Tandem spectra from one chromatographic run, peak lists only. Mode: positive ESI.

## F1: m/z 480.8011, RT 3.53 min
89.0583 888;
133.0837 1000;
144.0739 176;
166.0887 234;
177.1093 505;
188.1025 222;
210.1149 145;
221.1368 259;
243.1510 159;
479.2456 227

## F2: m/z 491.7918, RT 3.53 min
89.0580 1000;
133.0843 914;
144.0761 251;
166.0887 491;
177.1119 603;
188.0995 247;
210.1159 332;
232.1287 326;
483.2783 614;
483.7787 496

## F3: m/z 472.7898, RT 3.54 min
80.0537 146;
87.0423 159;
89.0582 1000;
124.0792 215;
133.0846 896;
146.0922 146;
155.0968 189;
177.1107 453;
199.1246 164;
221.1371 183

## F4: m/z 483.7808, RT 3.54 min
89.0584 1000;
133.0837 916;
144.0755 288;
155.0980 172;
166.0880 279;
177.1107 463;
188.1003 289;
210.1146 211;
221.1358 265;
232.1279 159

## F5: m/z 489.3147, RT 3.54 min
89.0579 1000;
133.0846 982;
177.1090 429;
188.1036 258;
210.1136 309;
472.2915 237;
480.8023 237;
481.3064 244;
483.2783 314;
487.2633 203

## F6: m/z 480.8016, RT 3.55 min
89.0577 1000;
133.0836 826;
144.0741 176;
155.0977 177;
166.0856 148;
177.1099 717;
188.1007 184;
210.1151 126;
221.1385 362;
479.2463 144

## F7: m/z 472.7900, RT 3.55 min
80.0532 101;
87.0416 98;
89.0577 720;
102.0663 163;
124.0792 188;
133.0844 1000;
155.0977 438;
177.1117 397;
199.1245 191;
221.1334 169

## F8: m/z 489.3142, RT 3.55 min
87.0405 213;
89.0582 1000;
103.0397 141;
133.0845 987;
147.0621 157;
177.1138 256;
221.1370 184;
480.7962 166;
483.2762 265;
487.2608 234

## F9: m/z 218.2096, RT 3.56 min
88.0735 34;
102.0885 30;
156.1739 48;
191.0895 22;
194.9768 23;
196.0792 28;
196.9183 24;
203.9663 30;
207.9169 24;
218.2098 1000

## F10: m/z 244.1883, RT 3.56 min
116.0673 37;
128.0604 42;
132.0628 70;
161.0417 42;
161.1306 51;
186.1444 40;
214.1757 327;
216.1487 48;
221.9471 58;
244.1873 1000

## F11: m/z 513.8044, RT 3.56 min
89.0578 928;
133.0835 1000;
144.0751 262;
166.0871 307;
177.1111 282;
210.1143 371;
232.1276 269;
505.2937 712;
505.7936 415;
513.8040 479

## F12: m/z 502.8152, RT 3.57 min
89.0583 1000;
133.0837 949;
144.0753 188;
155.0983 160;
166.0903 360;
177.1122 416;
188.1004 298;
221.1364 394;
243.1517 168;
501.2595 305

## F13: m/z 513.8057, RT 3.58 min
89.0585 813;
133.0843 1000;
166.0893 255;
177.1105 408;
188.1021 352;
232.1280 283;
502.8107 288;
505.2917 809;
505.7943 283;
513.8032 333

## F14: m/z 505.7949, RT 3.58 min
89.0576 716;
133.0840 1000;
144.0758 193;
166.0903 208;
177.1113 479;
188.1004 250;
199.1233 119;
221.1377 179;
232.1277 200;
265.1628 109

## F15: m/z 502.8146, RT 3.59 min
89.0583 1000;
131.0701 202;
133.0838 938;
166.0880 267;
177.1105 852;
188.1003 276;
199.1230 363;
221.1382 292;
243.1526 238;
265.1655 219

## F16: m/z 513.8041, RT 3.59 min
89.0584 875;
133.0848 1000;
166.0878 337;
177.1108 621;
188.1022 426;
232.1273 224;
505.2954 368;
505.7950 218;
506.2933 249;
513.8062 433

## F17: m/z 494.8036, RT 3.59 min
87.0418 121;
89.0578 874;
102.0675 164;
124.0786 126;
133.0836 1000;
134.0888 128;
146.0930 175;
155.0958 214;
177.1087 612;
221.1340 197

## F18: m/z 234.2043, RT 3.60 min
122.0786 72;
125.9629 30;
145.9246 26;
159.0834 32;
173.9688 27;
186.1815 245;
187.1855 112;
211.9327 27;
216.1966 35;
234.2034 1000

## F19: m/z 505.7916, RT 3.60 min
89.0583 833;
102.0672 185;
133.0852 1000;
144.0749 356;
166.0903 368;
177.1111 710;
178.1117 225;
188.1030 638;
210.1138 485;
254.1429 209

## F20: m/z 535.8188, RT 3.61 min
89.0584 898;
133.0841 1000;
177.1110 592;
188.1014 352;
254.1418 338;
524.8329 377;
525.3293 349;
527.3062 925;
527.8084 607;
535.8187 787

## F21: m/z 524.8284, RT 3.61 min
89.0579 1000;
133.0839 920;
144.0750 189;
166.0907 318;
177.1100 783;
188.1011 237;
210.1146 174;
221.1346 356;
243.1499 194;
523.2739 201

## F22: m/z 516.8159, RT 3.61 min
80.0536 92;
87.0435 97;
89.0580 834;
102.0668 116;
133.0842 1000;
155.0984 138;
177.1098 637;
199.1229 182;
221.1371 257;
243.1522 159

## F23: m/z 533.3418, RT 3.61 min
89.0585 967;
133.0835 1000;
177.1107 460;
210.1151 302;
221.1354 328;
254.1407 376;
524.8329 602;
525.3290 292;
527.3073 827;
527.8091 354

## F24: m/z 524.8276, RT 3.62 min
89.0581 958;
133.0838 1000;
166.0881 194;
177.1098 646;
188.1028 206;
199.1220 280;
210.1176 215;
221.1367 333;
523.2721 239;
524.8278 175

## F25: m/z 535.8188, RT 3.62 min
89.0584 753;
133.0839 1000;
166.0871 380;
177.1108 567;
221.1360 361;
232.1277 380;
524.8301 484;
527.3071 976;
527.8049 603;
535.8180 759

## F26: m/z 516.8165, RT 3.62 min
80.0539 99;
87.0438 237;
89.0584 674;
102.0644 104;
124.0790 213;
133.0839 1000;
155.0974 293;
177.1103 686;
221.1366 307;
265.1631 119

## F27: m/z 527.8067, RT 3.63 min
89.0585 1000;
133.0839 907;
166.0879 319;
177.1099 629;
188.1013 414;
199.1239 203;
210.1151 404;
221.1376 168;
232.1280 215;
276.1530 161

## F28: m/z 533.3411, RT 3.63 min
89.0582 759;
133.0835 1000;
144.0744 273;
177.1116 685;
221.1356 231;
516.3185 204;
524.8318 262;
527.3075 445;
530.2589 238;
531.2859 203

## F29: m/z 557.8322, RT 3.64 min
89.0589 1000;
133.0835 958;
177.1097 619;
188.1026 313;
210.1171 250;
232.1287 348;
546.8391 273;
549.3198 548;
549.8228 517;
557.8299 905

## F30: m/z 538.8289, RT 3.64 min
87.0419 129;
89.0579 794;
102.0654 125;
124.0802 190;
133.0842 1000;
155.0968 355;
177.1101 684;
199.1246 178;
221.1360 364;
243.1507 156

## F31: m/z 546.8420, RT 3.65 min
89.0584 979;
133.0840 1000;
166.0874 241;
177.1106 672;
188.1018 169;
210.1144 154;
221.1375 282;
232.1271 191;
243.1505 188;
545.2893 314

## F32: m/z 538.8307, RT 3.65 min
87.0424 187;
89.0579 717;
102.0661 141;
124.0802 186;
133.0839 1000;
155.0985 238;
177.1111 572;
199.1236 261;
221.1386 411;
243.1505 291

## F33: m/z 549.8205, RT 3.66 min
89.0581 980;
133.0853 1000;
155.0982 160;
166.0872 156;
177.1115 507;
188.0999 286;
210.1158 266;
221.1396 344;
243.1467 170;
265.1625 149

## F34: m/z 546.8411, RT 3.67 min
89.0579 884;
131.0697 137;
133.0850 1000;
144.0760 328;
155.1007 155;
177.1098 610;
199.1207 137;
210.1206 148;
221.1352 323;
545.2847 179

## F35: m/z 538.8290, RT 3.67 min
89.0582 359;
102.0662 132;
133.0843 1000;
146.0921 126;
155.0990 287;
177.1077 539;
199.1233 157;
221.1379 227;
243.1478 104;
265.1640 116

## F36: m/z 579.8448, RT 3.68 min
89.0582 618;
133.0850 789;
177.1100 346;
221.1370 246;
254.1424 261;
568.8540 342;
569.3560 327;
571.3339 604;
571.8333 379;
579.8445 1000

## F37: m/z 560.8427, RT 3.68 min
87.0429 198;
89.0576 979;
102.0659 200;
124.0796 207;
133.0844 1000;
155.0970 244;
177.1100 521;
199.1236 253;
221.1373 297;
243.1502 201

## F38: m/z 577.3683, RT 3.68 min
87.0406 362;
89.0586 897;
133.0845 1000;
144.0739 322;
177.1108 819;
221.1387 406;
568.8597 685;
571.3337 950;
571.8299 350;
577.3652 514

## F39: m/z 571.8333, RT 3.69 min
89.0581 698;
133.0838 1000;
144.0744 138;
166.0895 127;
177.1103 517;
188.1027 198;
210.1158 178;
221.1349 343;
243.1505 168;
265.1649 130

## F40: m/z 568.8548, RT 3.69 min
89.0578 917;
131.0675 155;
133.0842 1000;
166.0887 157;
177.1097 597;
188.1028 223;
221.1376 320;
232.1264 288;
567.2964 233;
568.8542 218

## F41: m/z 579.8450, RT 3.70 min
89.0571 704;
133.0844 1000;
177.1097 521;
221.1356 376;
276.1537 269;
568.8559 268;
569.3537 356;
571.3325 793;
571.8364 489;
579.8438 754

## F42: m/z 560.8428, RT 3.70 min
87.0428 176;
89.0579 927;
133.0843 1000;
146.0916 158;
155.0991 312;
177.1109 647;
199.1233 284;
221.1383 273;
243.1499 167;
265.1639 196

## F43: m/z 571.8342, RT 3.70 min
89.0569 655;
133.0836 1000;
177.1101 537;
188.1031 213;
199.1230 201;
210.1180 210;
221.1363 189;
254.1382 178;
265.1682 279;
276.1555 246

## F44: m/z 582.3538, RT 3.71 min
89.0584 805;
133.0840 1000;
155.0963 233;
177.1107 808;
199.1252 340;
221.1377 461;
243.1492 301;
265.1645 188;
571.3361 125;
579.8500 124

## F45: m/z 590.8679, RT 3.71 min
87.0417 227;
89.0588 1000;
133.0844 937;
166.0883 194;
177.1111 285;
221.1369 258;
243.1520 176;
254.1405 135;
589.3166 242;
590.8701 195

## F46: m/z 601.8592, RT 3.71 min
89.0585 513;
133.0848 536;
144.0752 198;
177.1112 305;
590.8663 251;
593.3461 402;
593.8535 438;
599.3793 195;
599.8812 283;
601.8596 1000

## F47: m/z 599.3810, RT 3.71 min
89.0582 527;
133.0838 1000;
144.0772 156;
177.1103 315;
298.1658 147;
590.8696 380;
591.3740 330;
593.3447 464;
593.8463 220;
599.3808 349

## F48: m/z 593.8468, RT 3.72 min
89.0579 772;
133.0844 1000;
166.0898 167;
177.1115 635;
188.1005 179;
210.1145 154;
221.1401 315;
232.1300 231;
254.1444 167;
265.1631 164

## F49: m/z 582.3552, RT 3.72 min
87.0419 244;
89.0583 860;
133.0833 1000;
155.0965 179;
177.1107 748;
199.1239 412;
221.1375 588;
243.1488 256;
265.1608 201;
287.1736 103

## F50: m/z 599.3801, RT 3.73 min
89.0584 820;
133.0841 1000;
177.1096 724;
210.1175 321;
221.1351 329;
276.1560 242;
590.8709 355;
591.3705 388;
593.3485 415;
599.3758 568

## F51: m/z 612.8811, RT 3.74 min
89.0584 625;
133.0841 1000;
155.0986 141;
177.1098 435;
188.1007 268;
221.1368 234;
232.1296 118;
243.1521 137;
276.1576 114;
611.3251 283

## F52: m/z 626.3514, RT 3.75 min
89.0575 79;
133.0844 138;
541.0063 71;
615.3624 81;
623.0318 1000;
623.3361 63;
623.8698 245;
624.0350 281;
624.3736 201;
626.3496 627

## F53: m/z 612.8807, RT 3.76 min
87.0421 147;
89.0586 1000;
133.0836 968;
134.0871 167;
155.0972 150;
177.1087 614;
210.1139 187;
221.1351 330;
243.1493 227;
611.3268 372

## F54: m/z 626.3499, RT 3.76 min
89.0580 167;
133.0836 164;
177.1102 138;
245.9382 60;
541.0108 60;
623.0323 1000;
623.8668 173;
624.0332 251;
624.3726 129;
626.3505 349

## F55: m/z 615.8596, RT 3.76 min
87.0441 163;
89.0580 846;
131.0676 158;
133.0849 1000;
177.1102 402;
188.0974 147;
199.1251 122;
221.1408 210;
245.9367 167;
612.8809 236

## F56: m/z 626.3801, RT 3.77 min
89.0582 174;
133.0843 378;
177.1098 220;
199.1243 63;
221.1377 92;
243.1491 121;
623.0331 1000;
623.8741 97;
624.0344 277;
624.3759 93

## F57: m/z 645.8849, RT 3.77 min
89.0582 455;
133.0837 409;
177.1105 208;
634.8961 292;
637.3694 249;
637.8713 220;
643.4018 264;
643.9151 207;
644.0129 194;
645.8857 1000

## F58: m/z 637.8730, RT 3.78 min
87.0435 109;
89.0585 796;
133.0838 1000;
166.0872 139;
177.1119 538;
210.1156 281;
221.1368 161;
254.1401 111;
276.1544 130;
634.8819 109

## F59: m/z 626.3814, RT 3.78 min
89.0582 197;
133.0843 318;
177.1105 244;
199.1220 74;
221.1367 135;
243.1500 108;
265.1628 87;
622.0275 60;
623.0322 1000;
624.0361 217

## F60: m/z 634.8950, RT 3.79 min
89.0575 558;
133.0840 1000;
144.0744 119;
177.1088 492;
210.1130 112;
221.1354 138;
243.1509 116;
265.1655 122;
633.3358 215;
634.8992 140

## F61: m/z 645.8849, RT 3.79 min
89.0589 658;
133.0839 788;
166.0872 218;
177.1098 321;
634.8896 255;
635.3967 247;
637.3737 383;
643.4053 438;
643.9230 235;
645.8827 1000

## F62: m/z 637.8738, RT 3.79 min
89.0583 711;
131.0674 410;
133.0826 860;
144.0777 460;
166.0921 345;
177.1107 1000;
265.1621 255;
295.6869 258;
634.8941 261;
637.8795 258

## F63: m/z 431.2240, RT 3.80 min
80.0529 76;
87.0428 33;
89.0585 133;
102.0672 37;
124.0857 29;
133.0848 196;
146.0937 36;
155.0973 103;
177.1089 82;
431.2234 1000

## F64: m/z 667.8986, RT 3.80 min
89.0576 437;
133.0848 678;
177.1112 306;
656.9120 199;
657.3978 205;
659.3875 266;
659.8896 192;
665.4226 385;
665.9268 423;
667.9005 1000

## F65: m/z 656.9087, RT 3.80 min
87.0432 171;
89.0583 968;
133.0850 1000;
177.1098 555;
221.1406 256;
265.1599 110;
353.2191 110;
648.9011 146;
655.3522 299;
656.9072 183

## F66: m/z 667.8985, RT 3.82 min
89.0584 749;
117.0879 218;
133.0844 1000;
177.1111 440;
276.1575 274;
656.8999 356;
659.3860 397;
665.4260 436;
665.9458 220;
667.8986 895

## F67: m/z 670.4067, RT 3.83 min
89.0578 544;
133.0855 817;
177.1098 1000;
199.1216 211;
221.1370 591;
243.1520 265;
265.1602 296;
667.8976 382;
668.4035 334;
668.9050 207

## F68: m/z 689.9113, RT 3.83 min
89.0576 346;
133.0847 780;
177.1092 373;
678.9171 294;
679.4235 250;
681.4062 285;
681.8920 181;
687.4344 362;
687.9310 327;
689.9142 1000

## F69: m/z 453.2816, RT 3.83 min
89.0583 662;
102.0679 252;
133.0846 1000;
146.0938 197;
155.0955 319;
166.0866 302;
177.1094 545;
199.1210 280;
221.1384 225;
265.1620 203

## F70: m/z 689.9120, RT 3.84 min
89.0587 572;
133.0834 1000;
177.1104 315;
199.1263 217;
221.1346 259;
678.9261 341;
679.4217 203;
687.4310 339;
687.9414 229;
689.9128 624

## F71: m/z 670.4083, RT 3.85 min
89.0573 601;
117.0923 240;
124.0815 264;
133.0849 1000;
175.0953 198;
177.1105 677;
199.1194 438;
221.1328 427;
243.1472 643;
667.8931 226

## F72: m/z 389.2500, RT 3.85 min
84.9548 23;
199.1245 30;
207.0572 28;
273.2259 44;
291.1884 24;
326.0374 32;
367.0121 30;
368.9686 26;
387.1381 39;
389.2499 1000

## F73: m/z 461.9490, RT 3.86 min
80.0525 217;
89.0586 788;
102.0662 132;
124.0788 222;
133.0842 1000;
146.0943 133;
155.0961 232;
177.1105 400;
199.1255 95;
221.1366 122

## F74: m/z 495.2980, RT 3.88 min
89.0580 181;
133.0846 184;
166.0878 166;
177.1103 88;
232.1260 87;
396.3248 559;
397.3303 190;
414.3359 1000;
415.3443 262;
495.2968 302

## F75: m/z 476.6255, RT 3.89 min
80.0537 127;
89.0582 766;
102.0663 251;
124.0789 354;
133.0834 1000;
146.0930 238;
155.0977 311;
177.1113 534;
199.1242 135;
221.1355 208

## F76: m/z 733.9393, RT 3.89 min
89.0579 339;
124.0771 169;
133.0835 397;
177.1089 427;
722.9466 201;
723.4457 276;
725.9152 153;
731.4664 354;
731.9594 287;
733.9382 1000

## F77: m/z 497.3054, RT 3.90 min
89.0582 917;
124.0807 281;
133.0843 1000;
155.0983 266;
166.0892 223;
177.1101 540;
188.0998 274;
199.1241 317;
215.1262 361;
221.1362 272

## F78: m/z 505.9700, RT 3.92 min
80.0539 200;
87.0423 151;
89.0579 860;
102.0659 311;
124.0792 210;
133.0839 1000;
146.0921 173;
155.0966 309;
177.1102 599;
199.1244 193

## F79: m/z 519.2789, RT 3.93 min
89.0578 378;
102.0663 196;
124.0786 97;
133.0844 376;
144.0748 86;
146.0906 77;
177.1111 198;
188.1000 76;
221.1354 113;
519.2748 1000

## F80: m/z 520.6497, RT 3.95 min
80.0530 216;
89.0581 885;
102.0658 235;
124.0800 385;
133.0837 1000;
146.0930 295;
155.0975 505;
177.1102 840;
199.1232 305;
221.1358 254

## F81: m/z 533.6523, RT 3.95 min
87.0450 242;
89.0595 1000;
133.0840 914;
144.0736 376;
177.1093 457;
178.1168 311;
188.1022 409;
210.1146 576;
221.1351 355;
243.1596 313

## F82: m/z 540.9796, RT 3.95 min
89.0578 355;
133.0835 368;
166.0881 271;
177.1093 240;
188.0995 210;
210.1137 116;
215.1263 1000;
221.1335 232;
259.1559 157;
523.3141 312

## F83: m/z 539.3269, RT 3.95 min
89.0581 430;
133.0839 465;
166.0892 178;
177.1102 230;
188.1023 214;
210.1166 137;
215.1270 1000;
232.1273 118;
303.1766 142;
523.3089 188

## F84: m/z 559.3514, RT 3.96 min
89.0576 111;
215.1260 1000;
216.1308 130;
259.1546 135;
303.1760 123;
523.3068 194;
541.3224 203;
557.3116 106;
557.6439 105;
559.3483 179

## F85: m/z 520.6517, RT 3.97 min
87.0415 249;
89.0578 805;
124.0788 264;
133.0839 1000;
146.0920 325;
155.0966 219;
177.1109 748;
199.1234 153;
221.1387 297;
265.1624 168

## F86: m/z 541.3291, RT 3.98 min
89.0583 573;
124.0792 187;
133.0841 789;
146.0908 203;
155.0972 300;
166.0885 186;
177.1101 551;
215.1264 1000;
221.1368 442;
523.3110 308

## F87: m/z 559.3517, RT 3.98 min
89.0587 435;
124.0795 136;
133.0843 449;
177.1109 151;
215.1272 1000;
216.1315 120;
523.3157 295;
541.3215 262;
557.3103 133;
559.3512 137

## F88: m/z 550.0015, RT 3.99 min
87.0422 192;
89.0579 935;
102.0664 250;
124.0794 277;
133.0847 1000;
146.0929 157;
155.0979 274;
177.1094 917;
199.1233 281;
221.1367 310

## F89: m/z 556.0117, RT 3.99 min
80.0529 178;
89.0584 1000;
124.0807 213;
133.0844 863;
166.0881 236;
177.1103 563;
199.1199 159;
210.1163 185;
215.1264 555;
221.1382 270

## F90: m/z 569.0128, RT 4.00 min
89.0583 870;
124.0791 277;
133.0832 1000;
166.0866 179;
177.1089 240;
188.0996 355;
215.1266 224;
221.1351 358;
254.1444 209;
563.0095 170

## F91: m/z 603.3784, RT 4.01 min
89.0576 118;
133.0846 95;
215.1265 1000;
216.1280 120;
259.1521 164;
303.1786 130;
567.3357 166;
585.3526 161;
586.3487 83;
603.3779 215

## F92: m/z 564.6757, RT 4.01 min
89.0575 465;
124.0800 187;
133.0840 1000;
146.0903 230;
155.0976 239;
168.1061 156;
177.1108 485;
199.1232 333;
221.1369 275;
265.1660 139

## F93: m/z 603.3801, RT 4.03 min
89.0575 213;
197.1125 101;
215.1258 1000;
216.1279 129;
259.1529 169;
303.1804 143;
567.3482 103;
585.3488 255;
601.3442 155;
603.3728 232

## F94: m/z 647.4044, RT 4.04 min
89.0579 121;
133.0845 121;
215.1257 1000;
216.1287 114;
259.1522 180;
303.1817 104;
611.3610 112;
612.3629 66;
629.3726 136;
647.4042 297

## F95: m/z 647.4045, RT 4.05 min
89.0579 95;
133.0840 135;
215.1265 1000;
216.1295 90;
259.1531 184;
303.1801 145;
347.2073 71;
611.3648 96;
629.3766 99;
647.4050 191

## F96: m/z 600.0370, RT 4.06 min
80.0513 294;
87.0424 208;
89.0579 718;
133.0839 1000;
166.0886 531;
177.1115 761;
188.1035 258;
215.1267 363;
221.1377 360;
597.6912 185

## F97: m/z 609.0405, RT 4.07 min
80.0536 260;
89.0578 702;
124.0804 273;
133.0842 1000;
155.0951 192;
168.1084 280;
177.1114 449;
199.1224 216;
221.1349 421;
303.1671 438

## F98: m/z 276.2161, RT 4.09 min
83.0876 53;
87.0424 921;
88.0446 84;
133.0595 57;
164.1005 75;
179.0633 57;
187.1928 49;
225.0454 93;
266.8214 48;
276.2150 1000

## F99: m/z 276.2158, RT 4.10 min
87.0435 800;
88.0455 42;
186.1702 39;
193.0796 42;
208.9979 36;
221.0456 61;
228.1927 49;
236.9312 50;
274.1036 55;
276.2161 1000

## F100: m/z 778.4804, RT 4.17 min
115.0746 162;
119.0557 166;
177.0898 153;
215.1248 591;
259.1481 251;
465.2274 145;
667.1391 170;
741.5049 145;
776.8486 174;
778.4894 1000

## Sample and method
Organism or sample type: Homo sapiens
Instrument: maXis impact HD
Study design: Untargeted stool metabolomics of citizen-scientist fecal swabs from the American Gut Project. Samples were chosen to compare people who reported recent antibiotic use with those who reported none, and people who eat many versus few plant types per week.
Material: stool (fecal swab)
Method: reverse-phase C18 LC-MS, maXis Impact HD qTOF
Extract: 90% ethanol-water
Project: American Gut Phase 1 - Metabolomics
Keywords: human, stool, fecal, metabolome
Accession: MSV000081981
